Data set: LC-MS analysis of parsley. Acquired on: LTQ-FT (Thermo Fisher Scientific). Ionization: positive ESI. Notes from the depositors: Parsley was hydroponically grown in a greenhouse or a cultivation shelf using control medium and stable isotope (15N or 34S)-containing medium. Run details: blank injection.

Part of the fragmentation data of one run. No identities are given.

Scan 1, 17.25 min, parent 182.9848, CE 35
	(141.9029 100%)

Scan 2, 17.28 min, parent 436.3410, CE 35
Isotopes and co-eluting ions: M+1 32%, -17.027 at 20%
	(390.9335 100%)

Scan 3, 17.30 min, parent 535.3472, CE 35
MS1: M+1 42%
	(267.1319 16%)
	(281.1550 45%)
	(519.3140 100%)

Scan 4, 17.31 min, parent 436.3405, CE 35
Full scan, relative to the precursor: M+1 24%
	(390.9769 100%)

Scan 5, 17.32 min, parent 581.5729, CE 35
	(457.6714 73%)
	(467.0649 39%)
	(477.1405 87%)
	(538.1699 35%)
	(557.7896 100%)
	(565.2573 24%)
	(566.9495 61%)

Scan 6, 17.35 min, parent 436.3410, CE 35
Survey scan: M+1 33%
	(148.9666 7%)
	(390.3741 15%)
	(391.1254 100%)

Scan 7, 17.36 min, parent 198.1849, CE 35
	(66.9554 22%)
	(68.9217 47%)
	(71.9796 24%)
	(80.9728 54%)
	(83.0065 100%)
	(85.9818 19%)
	(92.9845 41%)
	(95.0443 51%)
	(96.9630 84%)
	(99.9140 32%)
	(107.0793 56%)
	(111.1119 33%)
	(113.9645 44%)
	(121.0694 58%)
	(125.1499 19%)
	(128.1064 32%)
	(156.1432 21%)
	(180.1448 27%)

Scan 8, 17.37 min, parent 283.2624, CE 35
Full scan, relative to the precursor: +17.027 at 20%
	(94.9199 15%)
	(97.0852 4%)
	(109.0637 12%)
	(121.0226 8%)
	(135.0887 21%)
	(149.1172 13%)
	(151.1595 5%)
	(163.1260 8%)
	(177.1194 8%)
	(185.0318 5%)
	(199.0868 6%)
	(227.1674 5%)
	(237.0738 9%)
	(241.1705 9%)
	(247.2129 47%)
	(251.1236 5%)
	(265.1317 100%)
	(267.1599 15%)

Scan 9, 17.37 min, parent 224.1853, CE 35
	(177.9492 8%)
	(182.9082 76%)
	(200.7673 9%)
	(205.9830 7%)
	(207.0840 100%)
	(207.9940 42%)

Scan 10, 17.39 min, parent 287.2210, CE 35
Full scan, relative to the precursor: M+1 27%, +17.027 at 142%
	(124.9203 21%)
	(160.9192 39%)
	(173.0281 13%)
	(174.8972 24%)
	(187.0436 16%)
	(199.1691 16%)
	(215.2509 13%)
	(222.9521 11%)
	(224.9924 77%)
	(227.0574 13%)
	(231.0873 21%)
	(244.9818 10%)
	(245.8788 14%)
	(259.2067 9%)
	(269.0603 100%)
	(270.0886 48%)
	(271.0776 23%)
	(271.9204 18%)

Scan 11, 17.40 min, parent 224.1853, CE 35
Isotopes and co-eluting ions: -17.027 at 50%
	(182.9212 83%)
	(200.8878 9%)
	(205.9395 5%)
	(207.0084 100%)
	(208.0699 40%)
	(209.9711 4%)

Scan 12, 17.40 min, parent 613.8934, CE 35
	(272.0165 39%)
	(317.0181 79%)
	(355.0845 82%)
	(403.1445 79%)
	(498.0658 100%)
	(549.7136 61%)
	(593.8042 57%)
	(596.1028 32%)

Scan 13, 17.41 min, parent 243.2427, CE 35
	(135.1063 8%)
	(142.0390 6%)
	(145.1306 5%)
	(152.8995 6%)
	(159.1192 6%)
	(169.0454 5%)
	(171.0627 9%)
	(198.0933 100%)
	(200.9955 23%)
	(202.0303 13%)
	(225.1621 42%)
	(226.9609 5%)
	(228.1553 4%)

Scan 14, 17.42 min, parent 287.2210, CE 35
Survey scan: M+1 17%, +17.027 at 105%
	(124.9031 11%)
	(143.0055 10%)
	(161.0339 11%)
	(174.9714 54%)
	(185.0258 10%)
	(186.9612 12%)
	(198.9702 15%)
	(200.9381 11%)
	(222.9191 31%)
	(224.9941 58%)
	(227.0910 16%)
	(231.0429 14%)
	(240.8385 14%)
	(246.2321 9%)
	(255.1479 9%)
	(266.7220 12%)
	(269.1664 100%)
	(271.1450 16%)

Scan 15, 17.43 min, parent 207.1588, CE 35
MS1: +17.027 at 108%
	(89.0018 18%)
	(132.9848 51%)
	(144.9852 38%)
	(150.9819 100%)
	(189.0771 12%)
	(190.9221 6%)

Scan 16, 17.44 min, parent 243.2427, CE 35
	(134.9561 6%)
	(198.0908 100%)
	(200.8313 11%)
	(201.8617 12%)
	(225.0073 47%)

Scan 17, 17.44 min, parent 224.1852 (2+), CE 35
	(178.1673 6%)
	(182.8817 89%)
	(205.9472 7%)
	(207.0650 100%)
	(208.0788 47%)
	(209.6619 6%)

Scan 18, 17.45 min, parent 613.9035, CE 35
	(300.2722 47%)
	(512.3366 100%)
	(597.2585 28%)

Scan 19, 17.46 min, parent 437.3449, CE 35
	(149.0869 6%)
	(392.0028 100%)

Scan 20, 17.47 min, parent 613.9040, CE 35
	(206.8107 62%)
	(282.1729 21%)
	(283.1552 15%)
	(357.1036 100%)
	(485.2593 21%)
	(595.6096 18%)
	(597.1811 41%)

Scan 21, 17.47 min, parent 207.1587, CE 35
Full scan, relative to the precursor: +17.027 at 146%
	(89.0016 21%)
	(132.9701 53%)
	(144.9586 31%)
	(151.0169 100%)
	(189.1333 13%)

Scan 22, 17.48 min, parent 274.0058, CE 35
	(118.9826 25%)
	(120.9751 26%)
	(145.0121 34%)
	(148.9980 59%)
	(160.8685 15%)
	(178.2111 20%)
	(191.0904 45%)
	(202.1689 16%)
	(203.1858 57%)
	(212.9762 18%)
	(217.0822 70%)
	(228.2739 21%)
	(230.0507 17%)
	(232.8985 45%)
	(245.2748 26%)
	(255.1420 100%)
	(255.9314 30%)
	(256.9360 15%)

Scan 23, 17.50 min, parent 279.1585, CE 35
	(148.9861 28%)
	(166.9990 8%)
	(204.8858 100%)
	(237.9995 16%)
	(261.0599 18%)

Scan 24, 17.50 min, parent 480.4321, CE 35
	(224.9931 55%)
	(338.3690 65%)
	(362.2268 34%)
	(383.1183 29%)
	(411.9917 43%)
	(420.7150 18%)
	(421.4594 33%)
	(432.9487 77%)
	(433.8016 33%)
	(434.6602 28%)
	(435.4066 22%)
	(437.7480 24%)
	(438.9373 26%)
	(439.7137 59%)
	(461.8998 98%)
	(464.9943 100%)

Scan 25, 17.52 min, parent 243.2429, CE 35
	(108.8993 5%)
	(135.0544 17%)
	(147.0792 8%)
	(152.8450 5%)
	(165.1028 5%)
	(183.0283 8%)
	(185.0263 6%)
	(187.9951 4%)
	(197.1168 11%)
	(199.0890 4%)
	(201.0518 40%)
	(201.8625 30%)
	(207.1641 5%)
	(225.1756 100%)
	(226.9713 16%)

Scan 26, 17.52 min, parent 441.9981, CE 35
	(233.8758 11%)
	(280.9650 11%)
	(340.8122 33%)
	(368.2616 67%)
	(368.9978 37%)
	(385.9013 21%)
	(396.0832 100%)
	(400.0695 29%)
	(400.9362 48%)
	(405.3168 29%)
	(415.0230 16%)
	(423.7086 22%)
	(427.1523 12%)

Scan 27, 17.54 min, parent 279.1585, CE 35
	(148.9813 23%)
	(167.0165 8%)
	(204.7622 100%)
	(232.9384 5%)
	(238.1052 7%)
	(243.1747 7%)
	(261.0604 11%)

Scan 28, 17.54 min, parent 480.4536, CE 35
	(200.1922 40%)
	(268.0940 14%)
	(320.0759 35%)
	(373.1328 26%)
	(382.0924 18%)
	(420.8902 37%)
	(434.1517 38%)
	(434.9922 51%)
	(438.8107 16%)
	(439.9233 41%)
	(445.4577 9%)
	(456.8427 22%)
	(461.9789 100%)
	(462.8111 22%)
	(463.4836 10%)
	(470.9553 28%)

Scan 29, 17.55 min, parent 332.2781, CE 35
	(121.0509 5%)
	(141.1259 4%)
	(174.8931 8%)
	(191.1464 8%)
	(220.0968 20%)
	(223.1420 10%)
	(255.1295 14%)
	(256.0542 15%)
	(272.2033 22%)
	(286.8122 6%)
	(290.8351 37%)
	(296.1600 10%)
	(311.1139 5%)
	(313.8912 100%)
	(314.8549 21%)
	(318.0612 7%)

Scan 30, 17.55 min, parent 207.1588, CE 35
	(88.9121 21%)
	(133.0374 50%)
	(145.0248 31%)
	(150.9979 100%)
	(189.0622 11%)

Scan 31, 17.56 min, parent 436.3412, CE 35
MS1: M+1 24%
	(149.1234 5%)
	(391.9012 100%)
	(395.8318 5%)
	(418.7958 4%)

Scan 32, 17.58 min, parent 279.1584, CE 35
	(148.9699 28%)
	(167.0357 5%)
	(204.8607 100%)
	(237.9948 12%)
	(261.0370 10%)

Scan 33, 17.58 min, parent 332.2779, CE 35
	(111.0188 6%)
	(141.1527 10%)
	(171.0964 7%)
	(221.9202 20%)
	(222.9828 8%)
	(246.9012 8%)
	(254.2291 24%)
	(255.1354 14%)
	(269.1216 13%)
	(273.3307 14%)
	(285.9255 43%)
	(286.8203 37%)
	(290.7939 58%)
	(296.8239 16%)
	(313.1033 10%)
	(313.7875 100%)
	(314.7551 38%)
	(323.1914 6%)

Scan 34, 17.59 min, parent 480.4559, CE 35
	(192.0176 42%)
	(212.2133 22%)
	(297.0553 37%)
	(310.0797 27%)
	(345.2492 27%)
	(381.9813 20%)
	(387.9714 38%)
	(399.6708 24%)
	(406.8398 90%)
	(421.9877 25%)
	(425.3126 100%)
	(433.7513 74%)
	(439.7754 20%)
	(450.9052 61%)
	(462.3090 70%)
	(463.0646 33%)
	(466.4618 30%)

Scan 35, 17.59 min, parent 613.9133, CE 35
	(521.8815 62%)
	(533.6517 67%)
	(550.6212 17%)
	(554.2998 60%)
	(558.0115 42%)
	(577.9655 68%)
	(595.0646 42%)
	(597.2950 100%)

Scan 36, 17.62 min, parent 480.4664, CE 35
	(206.0672 11%)
	(306.3019 13%)
	(336.3125 14%)
	(393.2383 16%)
	(434.9509 11%)
	(437.5346 11%)
	(439.8768 43%)
	(457.9413 29%)
	(461.9072 100%)
	(462.9796 81%)

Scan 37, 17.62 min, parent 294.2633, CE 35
	(248.9992 100%)

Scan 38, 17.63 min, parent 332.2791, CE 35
	(191.0952 16%)
	(225.9234 6%)
	(233.7961 9%)
	(240.1902 6%)
	(251.0262 20%)
	(273.0317 18%)
	(286.0281 6%)
	(288.0535 5%)
	(289.7880 5%)
	(290.9516 95%)
	(291.7545 26%)
	(313.9610 100%)
	(315.1773 21%)
	(317.1098 8%)
	(317.8113 4%)

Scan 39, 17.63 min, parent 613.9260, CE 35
	(357.1541 47%)
	(359.3117 26%)
	(572.3187 59%)
	(591.0762 24%)
	(596.1824 26%)
	(597.4504 100%)
	(602.5659 71%)

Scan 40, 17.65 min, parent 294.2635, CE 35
	(249.0707 100%)
	(276.0524 5%)

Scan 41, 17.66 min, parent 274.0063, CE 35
	(93.0853 11%)
	(121.1528 9%)
	(149.0559 49%)
	(161.0518 18%)
	(173.0963 33%)
	(189.1545 8%)
	(192.1021 8%)
	(199.0417 14%)
	(203.2275 11%)
	(217.2406 55%)
	(228.1889 36%)
	(231.9853 7%)
	(232.8464 51%)
	(236.9121 9%)
	(245.2469 12%)
	(255.1511 69%)
	(255.9963 100%)
	(256.9567 38%)

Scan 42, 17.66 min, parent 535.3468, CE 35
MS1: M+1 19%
	(266.9899 14%)
	(281.0123 39%)
	(519.3096 100%)

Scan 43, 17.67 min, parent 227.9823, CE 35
	(186.9241 100%)
	(208.9276 12%)
	(210.0860 10%)

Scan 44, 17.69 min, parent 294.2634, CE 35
	(249.0632 100%)
	(276.0099 5%)

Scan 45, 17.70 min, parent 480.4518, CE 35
	(318.7833 22%)
	(366.9060 25%)
	(383.2539 39%)
	(391.7505 16%)
	(400.7088 14%)
	(419.8770 16%)
	(436.2791 17%)
	(445.1670 13%)
	(448.1084 16%)
	(461.7523 100%)
	(463.1922 55%)
	(465.9229 45%)

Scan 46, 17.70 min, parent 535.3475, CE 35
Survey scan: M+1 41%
	(265.0576 6%)
	(267.0389 14%)
	(281.0730 43%)
	(519.3118 100%)

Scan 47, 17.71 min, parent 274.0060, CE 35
	(119.0491 23%)
	(135.1269 15%)
	(149.0204 48%)
	(149.9031 10%)
	(156.9473 12%)
	(173.0169 16%)
	(176.9865 32%)
	(182.0389 9%)
	(194.0597 12%)
	(197.2123 12%)
	(200.8927 16%)
	(214.8521 24%)
	(217.1911 100%)
	(218.2365 33%)
	(228.0176 13%)
	(229.2621 33%)
	(233.0176 44%)
	(256.2075 18%)

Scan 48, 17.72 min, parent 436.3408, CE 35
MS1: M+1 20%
	(390.4727 22%)
	(391.1289 100%)

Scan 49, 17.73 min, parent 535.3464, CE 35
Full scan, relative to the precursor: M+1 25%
	(267.1431 17%)
	(281.0961 38%)
	(298.8437 6%)
	(519.2657 100%)

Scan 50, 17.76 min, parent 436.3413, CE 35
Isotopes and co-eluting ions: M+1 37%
	(148.9391 6%)
	(390.9733 100%)

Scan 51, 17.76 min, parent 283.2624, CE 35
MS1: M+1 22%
	(92.9601 4%)
	(95.0902 11%)
	(96.9101 8%)
	(107.0363 5%)
	(109.0361 13%)
	(120.9640 5%)
	(123.0693 6%)
	(135.0035 23%)
	(149.1013 7%)
	(163.1450 11%)
	(177.0291 6%)
	(195.2241 5%)
	(213.2366 4%)
	(241.0541 14%)
	(242.0530 7%)
	(247.2642 44%)
	(265.1326 100%)
	(267.1199 14%)

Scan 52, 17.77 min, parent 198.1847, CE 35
	(66.9162 20%)
	(68.9786 63%)
	(71.9708 21%)
	(79.0508 27%)
	(80.8810 48%)
	(83.0066 95%)
	(85.9570 22%)
	(93.0046 51%)
	(94.9554 57%)
	(96.9678 100%)
	(100.0470 34%)
	(107.0215 61%)
	(111.0165 40%)
	(113.9796 45%)
	(121.0797 62%)
	(125.0878 30%)
	(128.0813 24%)
	(163.2031 20%)

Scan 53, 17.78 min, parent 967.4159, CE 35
	(967.5900 100%)

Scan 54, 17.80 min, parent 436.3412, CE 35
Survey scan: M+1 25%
	(391.0598 100%)

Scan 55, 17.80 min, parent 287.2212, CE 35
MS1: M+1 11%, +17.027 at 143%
	(110.9122 15%)
	(124.9908 12%)
	(163.0940 10%)
	(175.1123 32%)
	(188.9366 10%)
	(199.1565 14%)
	(200.7658 8%)
	(222.9018 36%)
	(224.8689 25%)
	(228.0457 11%)
	(229.2375 12%)
	(231.2020 13%)
	(240.9922 16%)
	(243.1114 11%)
	(246.1772 9%)
	(259.1136 28%)
	(269.0964 100%)
	(270.3352 52%)

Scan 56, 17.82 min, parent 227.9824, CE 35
	(186.9723 100%)
	(209.2291 6%)
	(210.1184 6%)

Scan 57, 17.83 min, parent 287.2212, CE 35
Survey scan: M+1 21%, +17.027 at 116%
	(86.9387 8%)
	(125.0168 37%)
	(149.0844 7%)
	(151.1268 7%)
	(163.0026 22%)
	(174.9868 42%)
	(186.9033 8%)
	(199.0197 25%)
	(224.9312 62%)
	(227.1733 7%)
	(231.2157 18%)
	(245.7609 43%)
	(250.7165 11%)
	(258.9619 25%)
	(269.1058 100%)
	(270.1505 42%)
	(271.1739 40%)
	(272.0875 20%)

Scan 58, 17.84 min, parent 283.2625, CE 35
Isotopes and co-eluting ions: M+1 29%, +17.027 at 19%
	(93.0729 4%)
	(94.9848 20%)
	(97.0830 8%)
	(109.0004 11%)
	(120.9977 9%)
	(123.1043 9%)
	(135.0564 21%)
	(149.0518 15%)
	(163.1899 7%)
	(165.2074 4%)
	(177.0624 7%)
	(191.1247 5%)
	(205.2116 5%)
	(213.0988 5%)
	(236.9004 6%)
	(247.2494 45%)
	(265.2632 100%)
	(267.0407 16%)

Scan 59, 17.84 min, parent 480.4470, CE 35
	(354.9164 39%)
	(377.7282 45%)
	(410.8018 67%)
	(435.1510 100%)
	(438.9050 60%)
	(439.9121 30%)
	(442.1161 79%)
	(444.0436 55%)
	(450.8654 95%)
	(452.7033 51%)
	(462.1476 35%)

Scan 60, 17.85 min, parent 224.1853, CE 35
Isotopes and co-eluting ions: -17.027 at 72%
	(177.9550 7%)
	(182.8802 92%)
	(200.8479 6%)
	(206.0247 9%)
	(207.0212 100%)
	(208.0444 43%)
